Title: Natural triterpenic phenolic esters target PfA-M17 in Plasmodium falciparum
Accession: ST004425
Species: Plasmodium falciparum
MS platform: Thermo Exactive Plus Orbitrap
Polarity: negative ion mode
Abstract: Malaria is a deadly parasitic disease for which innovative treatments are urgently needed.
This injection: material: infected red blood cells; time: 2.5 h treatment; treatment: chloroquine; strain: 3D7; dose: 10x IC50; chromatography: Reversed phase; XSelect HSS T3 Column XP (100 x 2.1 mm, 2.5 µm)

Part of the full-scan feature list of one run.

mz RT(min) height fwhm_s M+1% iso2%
139.039 13.79 4.7e5 5 - -
350.909 13.80 1.1e6 7 - -
810.437 13.80 9.2e5 5 13 -
136.076 13.80 6.0e5 4 - -
129.055 13.80 4.5e5 27 - -
918.028 13.81 2.3e6 6 29 9
205.034 13.81 1.7e6 3 - -
898.418 13.81 1.0e6 5 16 -
742.065 13.82 4.6e6 6 26 6
275.016 13.82 3.1e6 2 - -
232.045 13.82 1.6e6 2 - -
403.830 13.82 1.2e6 36 - -
174.966 13.82 4.6e5 10 - -
275.016 13.85 3.9e6 3 6 -
496.940 13.85 7.1e5 6 - -
174.972 13.85 7.0e5 5 - -
259.056 13.85 5.3e5 5 - -
166.974 13.86 1.6e6 5 - -
248.022 13.86 1.4e6 5 9 -
161.081 13.86 8.0e5 5 - -
450.979 13.86 7.5e5 5 8 -
324.049 13.86 4.8e5 5 - -
174.942 13.86 4.6e5 6 - -
204.998 13.86 4.6e5 6 - -
159.065 13.87 1.6e6 6 - -
320.977 13.87 1.4e6 6 6 -
578.956 13.89 2.4e6 5 10 4
289.066 13.89 1.4e6 5 11 -
754.919 13.89 5.1e5 5 15 -
442.015 13.90 3.1e6 5 12 -
617.978 13.90 9.7e5 5 13 -
192.022 13.91 3.4e6 6 - -
168.990 13.91 1.9e6 6 4 -
136.076 13.91 1.1e6 10 - -
299.233 13.91 7.5e5 22 14 -
174.940 13.91 5.2e5 4 - -
111.008 13.92 2.1e6 7 7 -
154.998 13.92 1.5e6 6 7 -
348.972 13.92 7.3e5 6 10 -
343.006 13.92 7.0e5 4 - -
266.957 13.93 1.1e6 5 - -
215.183 13.94 1.5e6 2 - -
270.975 13.94 2.5e6 5 6 5
196.922 13.94 1.2e6 2 - -
115.039 13.95 5.3e5 7 - -
370.890 13.96 7.8e5 5 - -
174.939 13.96 7.3e5 3 - -
253.070 13.97 2.4e6 5 13 -
196.922 13.97 1.9e6 2 - -
140.966 13.97 1.3e6 5 - -
624.849 13.97 1.2e6 6 - -
344.028 13.98 2.8e6 5 10 4
174.973 13.98 5.1e5 3 - -
228.050 13.99 9.3e5 5 10 -
396.035 14.00 1.8e6 5 11 6
338.987 14.01 3.4e6 6 6 -
174.893 14.01 4.9e5 7 - -
474.032 14.02 2.9e6 6 11 3
176.935 14.02 2.0e6 6 - -
141.055 14.02 1.4e6 7 9 -
514.950 14.02 1.1e6 7 10 -
203.055 14.02 6.2e5 8 - -
649.995 14.02 5.5e5 5 15 -
302.232 14.03 3.2e6 11 18 -
347.170 14.03 1.3e6 6 18 -
352.898 14.03 1.1e6 6 - -
202.107 14.03 4.8e5 16 - -
303.082 14.04 1.9e6 6 11 -
414.043 14.04 9.7e5 3 12 -
174.940 14.04 4.6e5 3 - -
174.113 14.04 4.6e5 25 - -
129.019 14.05 7.4e5 6 - -
218.139 14.06 3.6e6 18 11 -
208.060 14.06 8.3e5 5 12 -
288.217 14.06 7.0e5 31 - -
342.938 14.07 3.2e6 6 5 2
334.956 14.07 2.1e6 4 7 -
340.990 14.07 9.4e5 6 15 -
518.901 14.07 5.5e5 5 - -
232.154 14.08 3.8e6 3 - -
131.071 14.08 2.9e6 10 7 -
359.001 14.08 6.5e5 5 10 -
158.118 14.09 2.1e6 25 - -
231.013 14.09 2.1e6 2 - -
372.901 14.09 1.0e6 29 - -
548.864 14.09 7.3e5 14 - -
218.139 14.10 3.7e6 5 - -
175.096 14.10 2.5e6 2 - -
359.254 14.11 1.2e6 22 - -
273.072 14.13 2.1e6 6 11 -
246.170 14.14 9.5e5 51 - -
189.076 14.14 5.5e5 12 - -
200.128 14.14 6.4e5 13 13 -
260.149 14.15 1.4e6 27 12 -
196.938 14.15 1.3e6 59 - -
230.175 14.16 8.7e5 55 13 -
268.191 14.16 7.7e5 18 - -
233.029 14.17 4.7e5 6 - -
161.081 14.18 2.7e6 9 8 -
174.960 14.20 8.3e5 12 - -
427.017 14.20 5.1e5 6 - -
452.950 14.21 1.3e6 6 - -
777.947 14.22 1.1e6 6 13 6
853.048 14.22 5.0e5 5 27 -
303.082 14.23 4.7e6 6 12 2
401.014 14.24 1.0e6 6 14 -
391.308 14.26 2.1e6 11 23 33
304.077 14.26 1.0e6 5 11 -
272.222 14.26 8.0e5 10 17 -
146.090 14.27 3.3e6 7 3 -
157.086 14.27 2.5e6 9 8 -
511.409 14.27 7.1e5 6 31 -
501.425 14.27 4.8e5 6 39 -
203.055 14.27 4.6e5 6 - -
217.088 14.27 4.4e5 7 - -
355.331 14.28 9.4e5 13 - -
317.097 14.28 7.5e5 6 12 -
443.384 14.28 7.5e5 11 - -
388.233 14.28 6.2e5 10 - -
304.175 14.30 2.2e6 14 15 -
182.988 14.35 3.1e6 5 - -
289.066 14.35 8.9e5 5 12 -
378.096 14.35 6.6e5 6 - -
286.237 14.36 3.5e6 10 17 -
196.975 14.36 2.7e6 5 4 5
112.937 14.36 4.4e5 5 - -
248.022 14.37 1.2e6 5 - -
261.133 14.37 4.9e5 45 - -
215.175 14.37 4.6e5 32 15 -
306.047 14.39 2.7e6 2 - -
303.082 14.40 2.1e6 6 13 -
377.134 14.40 7.2e5 6 19 -
157.050 14.41 4.7e5 7 - -
481.007 14.42 4.6e5 6 - -
158.081 14.43 7.5e5 7 9 -
410.025 14.43 7.5e5 5 9 -
598.049 14.43 7.0e5 6 14 -
341.243 14.43 6.2e5 48 - -
212.128 14.43 6.1e5 20 14 -
163.039 14.43 5.4e5 6 - -
112.985 14.44 5.9e5 25 - -
211.097 14.44 4.9e5 7 - -
182.988 14.46 4.5e6 10 - -
288.180 14.47 4.3e6 7 - -
355.259 14.47 3.1e6 10 21 -
329.280 14.47 1.0e6 24 - -
243.008 14.47 6.6e5 21 - -
233.102 14.48 2.0e6 60 - -
170.118 14.49 1.0e6 49 10 -
427.176 14.49 4.9e5 6 33 -
288.180 14.52 4.8e6 5 - -
169.047 14.55 9.0e5 43 - -
224.055 14.55 5.6e5 5 13 -
129.055 14.56 2.5e6 6 7 -
127.076 14.56 1.4e6 26 - -
292.175 14.56 1.0e6 16 14 -
174.953 14.56 7.1e5 6 - -
256.227 14.57 5.4e5 9 19 -
144.102 14.57 4.4e5 15 - -
172.097 14.58 4.1e6 8 8 -
268.131 14.58 2.6e6 16 14 32
233.158 14.58 1.9e6 16 5 -
217.071 14.59 2.9e6 2 - -
141.016 14.59 2.2e6 63 5 -
317.061 14.60 5.0e5 5 12 -
305.080 14.60 4.7e5 5 - -
300.180 14.60 7.2e5 15 16 -
157.105 14.60 5.1e5 18 - -
217.071 14.61 4.2e6 4 9 -
231.014 14.61 8.4e5 5 8 -
226.995 14.62 2.6e6 5 7 -
457.601 14.62 6.2e5 6 33 -
341.038 14.64 1.4e6 5 10 -
233.029 14.64 4.5e5 5 - -
208.133 14.65 2.2e6 9 13 -
223.060 14.65 1.1e6 5 14 -
280.131 14.65 1.1e6 38 15 32
401.337 14.65 1.0e6 17 - -
306.046 14.66 4.6e5 2 - -
187.060 14.68 7.3e5 6 - -
224.055 14.70 9.5e5 5 12 -
462.065 14.70 6.9e5 6 19 -
243.170 14.70 4.4e5 14 - -
244.154 14.71 1.6e6 33 - -
284.222 14.72 2.0e6 7 17 -
481.007 14.73 6.3e5 5 10 -
156.946 14.77 3.0e6 6 - -
143.071 14.77 2.4e6 7 9 -
230.139 14.77 8.0e5 6 13 -
404.264 14.78 6.5e5 6 - -
718.302 14.79 5.2e5 6 36 -
443.182 14.80 5.0e5 6 42 -
331.259 14.80 4.4e5 11 - -
392.264 14.81 1.3e6 7 - -
333.190 14.81 8.0e5 6 17 -
343.097 14.81 7.0e5 7 13 -
221.119 14.81 4.4e5 7 - -
286.237 14.82 3.0e6 5 18 -
143.107 14.82 4.8e5 9 - -
327.197 14.82 4.3e5 5 19 -
165.018 14.83 1.7e6 2 - -
203.109 14.83 1.0e6 7 - -
605.279 14.83 5.0e5 6 51 -
158.090 14.84 3.8e6 5 - -
214.180 14.84 2.7e6 5 - -
388.269 14.84 2.4e6 7 23 3
187.097 14.84 1.7e6 17 11 -
139.076 14.84 1.1e6 6 8 -
241.105 14.84 7.8e5 8 15 -
317.195 14.84 6.6e5 5 18 -
282.206 14.84 3.2e6 7 19 -
315.180 14.84 9.2e5 4 17 -
386.253 14.84 6.9e5 6 21 -
320.061 14.85 4.3e6 5 12 2
496.024 14.85 6.7e5 5 18 -
156.945 14.86 2.8e6 9 - -
156.074 14.86 2.4e6 3 5 -
302.050 14.86 9.6e5 5 12 -
384.238 14.86 7.3e5 5 24 -
340.982 14.90 1.3e6 5 9 -
331.045 14.90 4.8e5 6 20 -
145.086 14.91 3.4e6 2 - -
316.211 14.94 1.6e6 11 16 -
238.071 14.94 5.0e5 6 13 -
242.211 14.95 9.1e5 10 16 -
214.180 14.96 2.5e6 10 - -
191.092 14.96 2.2e6 3 - -
345.238 14.96 1.3e6 16 21 -
198.113 14.96 6.1e5 43 - -
226.144 14.97 1.9e6 4 13 -
345.274 14.98 2.5e6 8 18 -
286.165 14.98 7.6e5 7 14 8
670.327 14.98 4.5e5 6 67 -
174.084 14.99 2.2e6 2 - -
374.253 14.99 9.7e5 5 20 -
144.066 15.00 3.2e6 2 2 -
191.092 15.00 2.4e6 8 - -
143.071 15.01 1.7e6 14 - -
191.019 15.02 1.8e6 3 - -
450.081 15.02 5.8e5 6 17 -
247.118 15.02 5.2e5 7 11 -
319.175 15.02 4.5e5 6 18 -
402.248 15.03 1.3e6 8 22 -
406.243 15.03 7.1e5 8 24 -
347.170 15.04 1.6e6 5 17 -
174.084 15.05 4.5e6 5 3 -
191.019 15.06 2.0e6 2 - -
225.112 15.06 1.8e6 6 13 -
188.092 15.07 1.6e6 2 12 -
155.071 15.08 3.2e6 13 - -
258.206 15.08 9.0e5 9 17 -
243.170 15.08 4.8e5 29 16 -
288.995 15.08 4.3e5 5 - -
610.110 15.10 4.5e6 6 23 8
304.552 15.10 4.4e6 6 23 -
188.092 15.10 2.8e6 6 8 -
217.071 15.12 2.6e6 2 - -
214.180 15.14 2.3e6 16 - -
172.097 15.15 1.1e6 13 - -
359.124 15.15 9.1e5 5 20 -
128.108 15.15 4.3e5 6 - -
217.071 15.16 3.1e6 4 10 1
173.009 15.16 7.9e5 20 - -
156.945 15.17 3.0e6 16 - -
202.108 15.17 1.0e6 8 8 -
189.076 15.17 8.4e5 7 9 -
256.227 15.18 7.3e5 10 18 -
129.055 15.18 5.1e5 6 - -
402.009 15.20 3.4e6 6 10 3
159.066 15.20 3.1e6 6 9 -
657.939 15.20 2.1e6 5 12 4
142.123 15.20 1.0e6 12 - -
503.957 15.20 9.6e5 5 10 -
287.196 15.20 5.4e5 9 16 -
328.248 15.21 2.6e6 9 21 -
579.025 15.21 2.4e6 4 15 5
191.092 15.21 2.3e6 8 - -
240.484 15.21 1.3e6 5 - -
354.982 15.21 9.0e5 5 7 -
142.087 15.21 5.5e5 8 9 -
187.097 15.22 4.4e6 2 11 -
465.980 15.22 3.7e6 5 9 2
396.993 15.23 1.1e6 5 8 -
645.011 15.23 8.3e5 5 16 -
322.002 15.23 8.2e5 5 - -
302.232 15.23 7.7e5 7 18 -
300.180 15.23 6.1e5 7 19 -
354.921 15.23 4.9e5 5 - -
171.066 15.24 1.3e6 5 11 -
169.086 15.24 5.1e5 6 12 -
284.222 15.25 2.8e6 6 18 -
191.092 15.25 2.2e6 17 - -
337.033 15.25 5.5e5 6 - -
191.019 15.26 2.4e6 16 7 -
354.973 15.26 7.7e5 5 - -
300.217 15.26 7.5e5 6 17 -
286.932 15.27 1.5e6 8 - -
747.933 15.27 1.1e6 3 14 -
203.092 15.27 6.1e5 11 - -
388.943 15.28 1.0e6 6 8 -
154.123 15.28 6.7e5 2 - -
264.979 15.28 6.2e5 5 - -
250.120 15.28 5.7e5 11 16 38
552.891 15.29 8.6e5 6 9 -
290.947 15.30 1.4e6 6 - -
796.867 15.31 3.3e6 4 13 7
706.872 15.31 1.8e6 5 8 8
982.080 15.31 8.2e5 4 22 -
162.981 15.31 5.2e5 2 - -
176.935 15.31 4.6e5 6 - -
144.074 15.31 4.4e5 2 - -
156.102 15.32 2.9e6 2 - -
145.086 15.32 2.3e6 9 - -
241.319 15.32 1.7e6 7 - -
184.985 15.32 1.7e6 6 - -
732.117 15.32 5.8e5 6 - -
200.128 15.33 5.4e5 15 - -
279.147 15.33 5.2e5 10 18 34
162.982 15.33 8.0e5 4 - -
155.126 15.33 4.8e5 3 - -
787.939 15.34 2.1e6 4 14 6
264.905 15.34 5.2e5 7 - -
185.081 15.35 3.1e6 6 11 -
290.159 15.35 7.6e5 7 17 -
442.015 15.36 2.7e6 6 11 3
934.131 15.36 5.5e5 4 32 -
390.248 15.36 4.5e5 7 22 -
303.191 15.37 1.8e6 29 16 -
266.115 15.37 6.4e5 7 - -
262.121 15.37 5.9e5 7 16 35
244.154 15.38 4.4e6 6 13 6
240.976 15.38 2.2e6 6 - -
286.165 15.38 1.5e6 13 17 -
173.008 15.39 7.3e5 13 - -
697.944 15.39 5.3e5 6 - -
966.925 15.39 4.8e5 3 23 -
226.144 15.40 3.1e6 9 12 -
658.922 15.40 2.3e6 5 14 4
547.731 15.40 2.2e6 5 56 -
214.180 15.40 1.6e6 7 - -
193.050 15.40 1.5e6 5 12 -
181.013 15.40 1.2e6 4 10 -
141.016 15.40 8.8e5 11 - -
504.941 15.40 6.3e5 4 - -
306.191 15.41 3.2e6 9 14 -
400.943 15.41 2.2e6 5 8 -
155.071 15.41 1.6e6 9 - -
158.118 15.41 1.4e6 10 9 -
420.259 15.41 6.1e5 13 23 -
199.968 15.41 5.4e5 5 - -
508.974 15.41 4.4e5 6 - -
744.081 15.42 7.5e5 5 23 -
371.537 15.42 6.0e5 6 24 -
771.944 15.43 7.8e5 4 19 -
238.071 15.43 7.0e5 6 11 -
252.489 15.44 2.9e6 2 - -
989.952 15.44 6.9e5 4 24 -
214.144 15.47 1.2e6 14 - -
376.078 15.47 4.6e5 6 32 -
158.922 15.47 4.3e5 6 - -
252.991 15.48 6.2e5 6 26 -
126.499 15.48 5.4e5 5 - -
171.065 15.49 1.5e6 5 8 -
288.180 15.50 4.3e6 15 - -
165.018 15.50 8.7e5 3 - -
238.891 15.50 7.9e5 3 - -
345.274 15.50 6.7e5 22 - -
274.165 15.51 2.8e6 22 15 -
156.102 15.51 2.5e6 11 - -
289.164 15.51 2.4e6 10 16 -
264.136 15.51 1.9e6 9 13 31
186.113 15.51 1.6e6 6 10 -
156.945 15.51 1.4e6 4 - -
200.092 15.51 1.2e6 3 11 -
343.259 15.51 7.6e5 14 - -
141.091 15.51 6.7e5 10 11 -
195.149 15.51 6.2e5 6 - -
258.170 15.51 4.6e5 6 - -
401.014 15.52 5.6e5 6 11 -
847.464 15.52 7.7e5 7 21 -
527.968 15.53 1.5e6 11 10 4
479.202 15.53 4.9e5 7 58 -
620.423 15.53 4.5e5 6 38 -
734.860 15.54 4.8e5 6 - -
471.213 15.55 7.7e5 6 48 -
411.394 15.55 4.3e5 10 - -
366.927 15.57 6.8e5 10 - -
357.274 15.57 5.1e5 14 21 -
415.353 15.58 2.0e6 14 25 -
404.264 15.61 8.8e5 12 21 -
288.144 15.61 6.2e5 7 19 -
391.308 15.62 9.0e5 13 20 33
368.183 15.63 4.8e5 7 16 32
286.238 15.64 4.1e6 9 18 1
298.237 15.64 2.7e6 8 17 1
528.234 15.67 2.3e6 5 52 -
428.130 15.67 1.4e6 6 40 -
254.066 15.67 8.8e5 5 13 -
258.134 15.71 4.7e5 7 14 -
344.243 15.73 6.0e5 13 18 -
